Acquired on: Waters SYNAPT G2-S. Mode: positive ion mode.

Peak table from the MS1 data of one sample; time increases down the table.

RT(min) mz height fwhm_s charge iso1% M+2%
5.54 463.157 8.4e4 21 1 19 -
5.54 151.076 3.1e4 13 - - -
5.54 247.133 1.2e4 20 - - -
5.54 123.081 3.2e3 13 - - -
5.54 113.964 3.1e3 266 - - -
5.54 363.104 2.9e3 33 - - -
5.54 203.107 1.8e3 13 - - -
5.59 281.117 4.8e3 20 - - -
5.59 133.065 1.9e3 28 - - -
5.73 407.168 3.1e3 16 - - -
5.79 286.201 1.8e4 15 - - -
5.79 371.167 6.4e3 20 - - -
5.79 345.188 3.5e3 20 - - -
5.87 267.122 1.7e4 23 - - -
5.87 328.212 8.7e3 20 - - -
5.87 207.101 5.1e3 16 - - -
5.87 249.111 3.9e3 28 - - -
5.87 125.096 2.7e3 16 - - -
5.92 130.066 1.8e4 25 - - -
5.92 369.151 1.4e4 17 - - -
5.92 435.198 2.8e3 20 - - -
6.00 295.206 2.0e4 29 - - -
6.00 469.204 1.3e4 20 - - -
6.00 423.164 5.7e3 21 - - -
6.00 431.181 4.8e3 25 - - -
6.00 298.201 4.7e3 17 - - -
6.00 341.121 3.8e3 17 - - -
6.00 180.102 3.6e3 21 - - -
6.00 450.177 3.4e3 33 - - -
6.00 385.147 2.1e3 28 - - -
6.06 330.228 1.3e5 13 - - -
6.06 463.157 2.2e4 13 - - -
6.06 151.076 1.1e4 25 - - -
6.06 165.091 7.5e3 17 - - -
6.06 247.133 5.0e3 20 - - -
6.06 454.208 3.5e3 24 - - -
6.06 293.136 3.5e3 20 - - -
6.06 372.237 3.4e3 13 - - -
6.06 229.143 2.7e3 17 - - -
6.06 229.123 2.6e3 29 - - -
6.06 245.117 2.0e3 17 - - -
6.14 253.144 3.4e4 12 - - -
6.14 334.199 1.5e4 29 - - -
6.14 501.230 4.8e3 25 - - -
6.14 455.188 4.4e3 32 1 21 -
6.14 453.208 3.8e3 24 - - -
6.20 310.201 1.6e6 17 1 16 -
6.20 464.191 1.9e5 24 - - -
6.20 565.260 1.0e5 20 1 25 -
6.20 331.228 7.5e4 15 1 24 -
6.20 145.065 6.8e4 17 - - -
6.20 251.128 3.9e4 17 1 15 -
6.20 271.206 2.0e4 20 1 23 -
6.20 507.258 1.8e4 20 - - -
6.20 115.055 1.5e4 17 - - -
6.20 273.110 1.3e4 37 - - -
6.20 489.248 1.3e4 24 - - -
6.20 486.173 1.0e4 29 - - -
6.20 163.076 9.3e3 20 - - -
6.20 291.118 6.7e3 12 - - -
6.20 117.070 6.7e3 17 - - -
6.20 581.233 6.3e3 29 - - -
6.20 121.102 5.2e3 29 - - -
6.20 131.086 5.1e3 17 - - -
6.20 119.086 4.6e3 17 - - -
6.20 317.211 4.6e3 20 - - -
6.20 309.188 2.7e3 20 - - -
6.20 161.097 2.6e3 32 - - -
6.20 247.095 2.4e3 24 - - -
6.20 105.070 2.4e3 34 - - -
6.20 455.224 2.2e3 24 - - -
6.20 254.198 2.0e3 45 - - -
6.20 207.101 1.9e3 20 - - -
6.26 300.217 4.4e5 15 1 15 -
6.26 332.185 1.5e4 15 - - -
6.26 475.246 8.6e3 25 - - -
6.26 263.126 4.7e3 20 - - -
6.26 322.199 3.9e3 33 - - -
6.26 299.201 3.8e3 34 - - -
6.26 151.112 3.5e3 41 - - -
6.26 237.148 3.2e3 37 - - -
6.26 203.070 2.6e3 34 - - -
6.26 219.138 1.9e3 20 - - -
6.34 563.245 8.3e4 15 1 27 -
6.34 347.221 6.4e4 15 1 27 -
6.34 329.211 3.9e4 15 - - -
6.34 457.204 1.8e4 12 - - -
6.34 411.162 1.5e4 17 1 20 -
6.34 365.232 1.3e4 12 - - -
6.34 333.243 5.7e3 24 - - -
6.34 437.179 5.2e3 17 - - -
6.34 235.132 4.8e3 20 - - -
6.34 223.170 4.4e3 13 - - -
6.34 269.190 3.9e3 37 - - -
6.34 237.110 3.8e3 29 - - -
6.34 281.137 3.2e3 29 - - -
6.34 217.032 3.0e3 20 - - -
6.34 195.139 2.5e3 29 - - -
6.34 261.148 2.5e3 32 - - -
6.34 251.180 2.4e3 36 - - -
